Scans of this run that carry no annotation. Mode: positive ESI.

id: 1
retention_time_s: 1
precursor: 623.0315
mz_array: [623.0319,540.0018,477.9830,558.0131,393.9601,455.9798,475.9881,413.9666,541.0062,415.9639,331.9397,457.9777,351.9474,289.9243]
intensity_array: [100,85,32,31,18,18,17,11,10,10,9,7,6,4]

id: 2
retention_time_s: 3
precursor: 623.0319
mz_array: [623.0322,540.0026,477.9835,558.0150,475.9888,455.9797,393.9588,413.9675,415.9640,541.0049,331.9387,351.9466,457.9771,289.9254,353.9419,478.9801]
intensity_array: [100,85,35,30,18,17,16,11,10,9,9,7,5,5,5,4]

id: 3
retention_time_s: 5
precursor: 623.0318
mz_array: [623.0317,540.0022,558.0131,477.9823,393.9612,475.9859,455.9800,413.9673,415.9631,331.9393,541.0059,457.9763,351.9469,289.9242,373.9513]
intensity_array: [100,97,40,38,20,19,17,15,15,9,9,8,8,6,4]

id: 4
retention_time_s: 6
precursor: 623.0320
mz_array: [623.0316,540.0029,477.9833,558.0128,475.9872,455.9797,393.9602,415.9623,413.9662,331.9395,541.0063,351.9465,457.9754,289.9264,395.9557,478.9833,353.9435,333.9330,287.9285]
intensity_array: [100,100,40,36,19,18,18,16,13,12,10,7,6,5,5,5,5,4,4]

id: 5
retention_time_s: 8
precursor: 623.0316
mz_array: [623.0328,540.0023,477.9842,558.0143,393.9601,475.9882,455.9811,413.9670,415.9632,541.0060,331.9395,351.9460,457.9772,289.9250,353.9424]
intensity_array: [100,94,37,35,20,19,16,13,13,9,8,8,6,5,5]

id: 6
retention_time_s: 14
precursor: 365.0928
mz_array: [365.0945,186.8828,164.8956,347.0821,104.9494,169.0250,244.8454,112.8534,151.0132,155.9792,124.8971,204.8932,120.9266,196.8491,187.0156,198.8459,318.1300,363.1504,202.9433,180.8744,96.8731,203.0283,244.0419,186.9658,185.0133,114.8521,266.0894,348.1388,256.9590,213.9783,220.8717,288.0771,181.0641,70.0138,80.8993,234.8099]
intensity_array: [100,13,10,8,8,7,6,6,6,6,6,6,5,5,5,4,4,4,4,4,4,3,3,3,3,3,2,2,2,2,2,2,2,2,2,2]

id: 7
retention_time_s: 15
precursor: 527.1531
mz_array: [527.1555,112.8531,365.0942,180.8737,196.8493,114.8517,284.8688,244.8492,260.8240,164.8983,186.8817,276.7993,104.9476,220.8744,220.0402,202.8567,366.0955,278.7942,429.9854,244.9313,96.8754,336.7604,186.9660,262.8192,347.0815,212.8255,300.8446,136.9030,202.9420,233.0656,162.9171,304.8133,218.8323,236.8456,284.9560,268.8929]
intensity_array: [100,87,78,48,46,43,26,26,25,23,20,19,18,18,17,17,15,14,13,12,12,12,12,12,12,11,11,10,10,10,10,9,9,9,9,9]

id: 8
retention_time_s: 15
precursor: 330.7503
mz_array: [186.8820,204.8960,164.8974,212.8271,180.8722,249.0387,112.8546,196.8492,268.8944,104.9477,233.0624,133.9916,114.8516,157.0676,98.8746,214.8229,96.8740,188.0267,198.8533,82.8954,124.8992,203.0216,249.0014,232.0485,213.9775,200.9641,179.0000,191.0261,205.0327,250.0588]
intensity_array: [100,55,44,30,21,17,16,15,14,13,13,12,9,6,6,6,5,5,5,4,4,4,4,4,4,4,3,3,3,3]

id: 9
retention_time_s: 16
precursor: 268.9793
mz_array: [104.9489,110.0310,112.8546,186.9671,176.0515,114.8517,186.8805,105.9551,122.9657]
intensity_array: [100,17,12,10,7,6,6,4,4]

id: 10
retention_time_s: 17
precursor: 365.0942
mz_array: [365.0952,120.9258,104.9482,202.9427,186.9654,180.8754,244.0430,186.8835,187.0162,363.1537,266.0947,136.9028,240.9638,203.0251,164.8974,198.8546,151.0116,151.9964,347.0853,172.0049,169.0277,318.1314,204.9436,363.1111,164.0001,226.0301,346.1253,233.0667,288.0733,138.0152,155.9826,96.8773,181.0639,268.9784,196.8499,235.0858]
intensity_array: [100,28,23,18,14,10,9,9,8,8,8,7,7,6,6,5,5,5,5,4,4,4,4,4,4,4,3,3,3,3,3,3,3,3,3,3]

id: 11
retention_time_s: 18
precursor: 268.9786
mz_array: [110.0288,176.0517,221.0780,156.0435,83.9949,129.0634,84.0339,104.9505,211.0836,177.0502,249.0779,153.0287,173.0604,195.0471,255.0833,267.0961,166.0271,98.0127,130.0476,70.0145,166.0646,98.9292,148.0496,136.0253,137.0119,111.0102]
intensity_array: [100,38,38,21,15,14,12,12,11,9,9,8,7,7,6,6,5,5,5,5,5,5,5,4,4,4]

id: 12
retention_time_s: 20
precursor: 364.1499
mz_array: [156.0430,181.0673,110.0288,364.1487,152.0217,70.0132,209.0656,83.9965,253.1079,191.0531,235.0950,182.0692,157.0471,187.0789,346.1397,163.0550,166.0269,142.0494,130.0122]
intensity_array: [100,78,50,31,28,25,21,18,11,11,8,8,8,7,4,4,3,3,3]

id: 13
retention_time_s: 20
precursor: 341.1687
mz_array: [244.1073,147.0414,70.0131,130.0116,245.0922,341.1689,227.0785,98.0149,127.0485,126.0153,148.0434,110.0275,181.0673,246.0929]
intensity_array: [100,69,38,25,25,14,14,9,5,5,5,4,4,4]

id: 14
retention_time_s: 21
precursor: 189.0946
mz_array: [84.0324,130.0467,85.0361,110.0283,83.9957,117.0047,70.0129,100.0316,144.0648,86.0479,130.0119,100.9753,67.0008,115.0180,129.0654,109.9826]
intensity_array: [100,17,10,9,5,5,5,5,4,3,3,3,3,3,3,3]

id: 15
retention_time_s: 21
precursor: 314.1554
mz_array: [217.0937,70.0131,84.0326,129.0645,314.1563,110.0281,149.0242,98.0154,83.9955,218.0963,132.9931,130.0112,276.0714,86.0480,195.0851,199.0834,182.0536,201.0349,148.0274,116.0285,161.0369,136.0246]
intensity_array: [100,53,20,17,12,11,10,8,6,6,5,4,4,4,4,4,3,3,3,3,3,3]

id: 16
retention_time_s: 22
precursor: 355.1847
mz_array: [181.0668,355.1851,209.0661,70.0129,130.0484,147.0764,83.9960,129.0643,84.0326,244.1447,182.0693,155.0475,136.0376,183.0824,110.0286,310.1590,210.0673,130.0111,213.0995,116.0286,226.1319,207.0718]
intensity_array: [100,68,37,28,22,19,16,16,16,15,11,7,7,7,6,5,4,4,3,3,3,3]

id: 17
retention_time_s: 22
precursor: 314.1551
mz_array: [217.0935,70.0131,129.0638,110.0291,149.0257,84.0326,314.1560,218.0956,98.0154,156.0429,83.9962,213.1004,231.0994,104.9909,130.0127,126.0144,86.0482,195.0813,167.0862,196.0664,102.0099,98.9306,181.0655,155.0502,185.0637,205.1079,199.0788,148.0263]
intensity_array: [100,45,29,20,17,14,12,11,9,8,8,6,5,5,5,5,4,4,3,3,3,3,3,3,3,3,3,3]

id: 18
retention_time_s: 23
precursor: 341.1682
mz_array: [244.1070,147.0415,245.0913,70.0129,130.0119,110.0293,227.0783,98.0142,83.9960,169.1016,129.0647,341.1690,156.0428,102.0104,148.0265,72.0290,126.0164,163.0418,84.0328,213.0996,115.0455,199.0791,246.0974,209.0655,195.0846,116.0288,136.0284,195.0506,71.0156,127.0470,155.0482,230.0863,259.0428]
intensity_array: [100,79,56,38,27,20,16,12,11,10,9,8,7,6,5,5,4,4,4,4,4,4,4,3,3,3,3,3,3,3,3,3,3]

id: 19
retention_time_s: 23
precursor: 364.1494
mz_array: [156.0427,181.0668,110.0287,364.1496,70.0129,209.0662,83.9960,191.0523,253.1082,182.0706,235.0945,157.0456,152.0217,187.0801,142.0507,230.1144,111.0310,207.0749,346.1375]
intensity_array: [100,91,66,30,28,24,16,10,9,8,7,7,6,5,5,4,4,3,3]

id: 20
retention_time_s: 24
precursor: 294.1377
mz_array: [230.1149,258.1120,212.1025,161.0347,276.1244,87.9920,86.0485,128.0681,143.0215,86.9838,231.1176,138.0185,132.0640,248.1272,110.0274,127.0005,111.9987,98.0506,129.0645,96.9832,144.0667,168.0686,170.0864,136.0392,259.1169,210.0864,84.0325,83.9969,164.0741,140.0705,98.9992,174.0436,150.9348,70.0136,126.0171,84.9810]
intensity_array: [100,34,28,25,20,14,14,13,12,11,9,8,8,7,7,6,6,6,6,6,6,5,5,5,5,5,5,4,4,4,4,4,3,3,3,3]

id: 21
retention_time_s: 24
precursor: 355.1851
mz_array: [181.0666,355.1854,209.0659,130.0478,129.0632,147.0770,70.0130,84.0322,183.0821,83.9959,136.0376,244.1437,110.0288,130.0100,155.0458,182.0705,127.0482,226.1288,244.1078,210.0685,156.0424,138.0179,240.1080,213.0972,71.0168,245.1446,144.0399,310.1633,116.0295,148.0247,138.0557,155.0850,147.0427,207.0726,139.0525,208.0821]
intensity_array: [100,67,34,33,33,28,26,24,24,22,20,16,11,9,9,7,7,6,5,5,5,5,5,4,4,4,4,4,4,3,3,3,3,3,3,3]

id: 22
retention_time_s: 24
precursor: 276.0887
mz_array: [138.0178,144.0296,126.0153,95.9992,98.0148,83.9962,84.0327,139.0210,98.9300,129.0632,110.0297,80.9846,108.9868,230.1158,127.0188,96.9827,114.0140,116.9459,130.0104]
intensity_array: [100,38,25,12,11,10,10,7,6,6,5,5,5,4,4,4,4,3,3]

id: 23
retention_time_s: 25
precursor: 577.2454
mz_array: [298.0730,299.0766,217.0559,189.0568,227.0428,300.0773,244.0703,129.0634,187.0786,316.1345,575.2667,229.0950,102.0114,171.0459,226.0468,574.2472,72.0280,262.0812,364.1485,133.0215,201.0968,302.1565,304.1421,199.0458,136.0237,306.0889,215.0767,445.1877,577.2406,187.0423,152.0240,83.9958,270.1232,301.0809,219.0548,245.0531]
intensity_array: [100,92,54,26,22,21,19,18,16,12,11,11,10,10,9,9,9,9,8,8,8,8,8,8,7,7,7,7,7,6,6,6,6,6,6,6]

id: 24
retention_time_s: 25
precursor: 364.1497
mz_array: [156.0428,181.0676,110.0288,70.0129,364.1500,83.9960,209.0655,191.0534,152.0216,253.1089,230.1142,157.0451,150.0417,182.0700,201.0954,129.0634,86.0482,235.0937,212.1026,84.0324,183.0832,281.1290,164.0731,207.0731,221.0775,136.0366]
intensity_array: [100,72,58,28,27,20,19,12,10,9,8,8,7,7,7,6,5,5,4,4,4,4,4,4,3,3]

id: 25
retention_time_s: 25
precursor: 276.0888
mz_array: [138.0182,144.0294,126.0157,95.9991,98.0144,98.9305,139.0210,83.9968,84.0326,129.0627,96.9827,127.0002,108.9856,134.9588,116.9462,150.9325,132.9188]
intensity_array: [100,51,28,18,9,9,7,7,7,5,5,5,5,4,4,3,3]

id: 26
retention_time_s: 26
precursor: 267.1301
mz_array: [129.0635,84.0320,209.0651,226.0937,244.1078,136.0259,136.0355,184.0789,110.0294,130.0682,86.0487,157.0270,83.9962,197.1366,112.0342,165.0214,156.0434,224.1517,137.0094,198.0970,227.0772,203.1106]
intensity_array: [100,26,19,16,13,10,9,9,9,8,8,6,5,5,5,5,5,4,4,4,3,3]

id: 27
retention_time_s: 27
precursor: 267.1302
mz_array: [129.0634,84.0324,209.0653,226.0938,244.1077,136.0254,184.0792,110.0281,86.0481,130.0664,157.0263,197.1360,224.1501,139.0493,156.0762]
intensity_array: [100,29,15,15,11,8,7,7,7,5,4,4,4,3,3]

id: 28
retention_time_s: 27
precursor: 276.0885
mz_array: [138.0178,144.0302,126.0156,95.9991,98.9301,83.9961,96.9833,108.9855,98.0150,116.9442,139.0215,84.0323,150.9344,145.0337,126.9985,132.9193]
intensity_array: [100,38,24,20,11,10,6,6,6,5,4,4,4,3,3,3]

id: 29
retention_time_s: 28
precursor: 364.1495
mz_array: [156.0429,181.0678,110.0288,364.1497,70.0124,201.0989,281.1348,209.0651,230.1155,83.9962,84.0321,191.0546,157.0453,152.0227,136.0381,235.0950,102.0100,86.0488,129.0624,155.0838,164.0766,212.1020,156.0708,253.1066,183.0813,329.1554,130.0109,116.0278,221.0754,282.1327,126.0158,207.0755,150.0251,217.0546,168.0698,203.0775]
intensity_array: [100,83,66,31,31,24,24,22,15,15,13,11,10,10,10,10,10,10,9,9,8,8,8,8,7,7,7,6,6,6,6,6,6,6,6,6]

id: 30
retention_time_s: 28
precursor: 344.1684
mz_array: [245.0911,230.0907,244.1076,227.0783,70.0127,181.0671,129.0641,199.0806,83.9957,147.0413,246.0947,136.0250,215.1135,229.0949,209.0661,169.1019,116.0294,84.0321,102.0120,86.0485,344.1678,201.0949,213.0602,183.0824,130.0120,110.0295,183.1189,133.0229,112.0446,195.0510,342.1542,231.0890,72.0293,156.0439,148.0244]
intensity_array: [100,25,20,19,17,16,14,14,13,10,9,9,8,8,8,8,8,8,8,8,7,7,7,6,5,5,5,5,5,4,4,4,4,3,3]

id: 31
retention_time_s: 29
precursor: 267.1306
mz_array: [129.0636,84.0329,209.0656,226.0937,244.1076,184.0786,86.0483,136.0273,110.0286,130.0676,157.0273,227.0785,224.1508,156.0446,214.1666,139.0494,197.1350,87.9910]
intensity_array: [100,33,18,17,13,12,10,8,7,7,6,4,4,4,4,4,3,3]

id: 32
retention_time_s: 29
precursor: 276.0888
mz_array: [138.0181,144.0291,126.0153,98.9304,95.9993,116.9446,150.9342,98.0152,108.9856,139.0206,84.0333,134.9588,83.9949,132.9214,146.0242,96.9838,127.0004,110.0275,98.9983,107.0062,80.9844]
intensity_array: [100,41,25,19,14,12,9,9,8,7,6,6,6,5,5,4,4,3,3,3,3]

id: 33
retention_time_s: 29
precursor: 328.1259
mz_array: [264.1036,132.0428,120.0404,292.1003,246.0911,310.1123,166.0544,161.0348,144.0447,110.0290,149.0253,178.0558,162.0586,133.0464,156.0448,131.0118,202.0572,70.0132,130.0268,265.1062,143.0212,127.0473,91.0079,129.0634,127.0007,228.0776,181.0682,103.0101,225.0988,244.0760,86.9839,174.0591,84.0324,111.9974,215.1138,198.0636]
intensity_array: [100,79,78,57,29,28,26,25,20,15,15,14,14,13,12,12,11,11,11,10,10,10,10,9,8,8,8,8,8,7,7,7,7,7,7,7]

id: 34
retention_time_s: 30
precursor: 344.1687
mz_array: [245.0910,70.0132,83.9962,181.0681,230.0898,129.0638,199.0800,227.0782,102.0111,209.0658,215.1120,84.0323,213.0615,167.0483,86.0481,130.0102,136.0246,229.0940,244.1090,183.0828,116.0288,72.0289,110.0287,231.0945,112.0451,201.0973,133.0245,152.0224,169.1006,147.0380,104.9899,297.0239,163.0442,216.1147,246.0985,130.0473]
intensity_array: [100,99,61,45,44,35,34,32,30,28,27,23,22,21,21,20,19,18,18,17,17,17,14,14,14,12,12,12,12,11,10,10,9,9,8,8]

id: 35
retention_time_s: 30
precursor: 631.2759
mz_array: [263.0861,631.2763,166.0207,199.0804,264.0897,129.0637,369.1664,240.1122,209.0684,374.1262,567.2739,351.1504,265.0836,181.0678,102.0099]
intensity_array: [100,39,18,17,12,8,8,7,6,6,6,5,5,5,3]

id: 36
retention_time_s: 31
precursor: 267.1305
mz_array: [129.0637,84.0324,209.0653,226.0946,184.0782,244.1069,86.0482,130.0658,157.0274,110.0276,136.0359,139.0518,197.1364,227.0777,224.1511,83.9960,198.0952,167.0481,214.1673,203.1081,111.0485,102.0119]
intensity_array: [100,33,25,21,14,12,10,9,7,7,7,6,5,5,5,4,4,4,4,4,3,3]

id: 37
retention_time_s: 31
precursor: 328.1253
mz_array: [264.1026,132.0424,120.0407,292.0993,246.0911,310.1122,166.0538,162.0586,161.0353,144.0442,149.0248,178.0564,244.0747,130.0259,103.0094,91.0082,143.0217,131.0113,110.0295,155.0469,127.0003,70.0128,105.0267,265.1061,133.0455,86.9837,228.0771,293.1014,96.9829,156.0454,202.0588,134.0591,129.0299,247.0931,121.0451,198.0633]
intensity_array: [100,80,65,62,28,28,19,18,17,14,14,14,13,13,12,11,11,10,10,10,10,10,10,10,9,9,9,9,8,8,8,8,8,7,7,7]

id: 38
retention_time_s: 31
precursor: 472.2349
mz_array: [226.0944,198.0965,115.0450,357.1645,358.1602,70.0133,355.1484,229.0957,472.2367,118.0452,258.0872,241.0598,227.0975,213.0610,101.0257,230.0905,240.0754,244.0714,243.0863,212.0781,129.0641,129.0279,183.0842,195.0481,227.0422,341.1324,167.0501,455.2089,261.0982,157.0274,83.9957,199.0966,359.1603,116.0479,356.1534,183.1182]
intensity_array: [100,49,42,38,31,30,19,17,17,16,16,15,14,13,13,12,12,11,11,11,11,10,10,10,9,9,9,8,8,8,8,7,7,6,6,6]

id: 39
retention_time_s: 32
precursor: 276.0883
mz_array: [138.0182,144.0295,126.0160,98.9305,95.9984,116.9446,139.0224,146.0254,134.9584,150.9345,83.9963,96.9819,127.0002,98.0150,132.9215,110.0275,107.0057,108.9859,129.0631,80.9851,145.0280,152.9723,84.0318,163.0550]
intensity_array: [100,41,20,20,19,11,10,10,9,8,8,8,8,8,6,6,5,5,5,5,4,3,3,3]

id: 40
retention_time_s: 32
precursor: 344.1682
mz_array: [245.0908,230.0903,181.0670,215.1137,209.0667,70.0134,227.0791,83.9963,213.0615,129.0647,201.0956,199.0810,84.0320,229.0962,116.0299,102.0103,133.0228,244.1084,246.0937,231.0938,72.0287,86.0492,183.0843,110.0272,169.1014,183.1204,344.1667,167.0496,197.1040,185.0618,195.0485,136.0242,127.0490,147.0402,173.0940,71.0168]
intensity_array: [100,98,87,63,51,48,32,29,27,27,25,22,21,21,20,19,18,18,16,15,13,12,10,10,10,10,9,9,9,8,8,7,7,7,7,7]

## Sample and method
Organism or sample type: Pseudomonas fluorescens
Instrument: impact HD
Preparation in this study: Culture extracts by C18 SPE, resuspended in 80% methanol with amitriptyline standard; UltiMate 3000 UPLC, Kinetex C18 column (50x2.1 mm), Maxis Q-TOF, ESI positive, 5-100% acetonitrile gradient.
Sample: setting: growth temperature 30 C; medium: DSMZ medium 830; strain: DSM 106121; extract: water
Dataset: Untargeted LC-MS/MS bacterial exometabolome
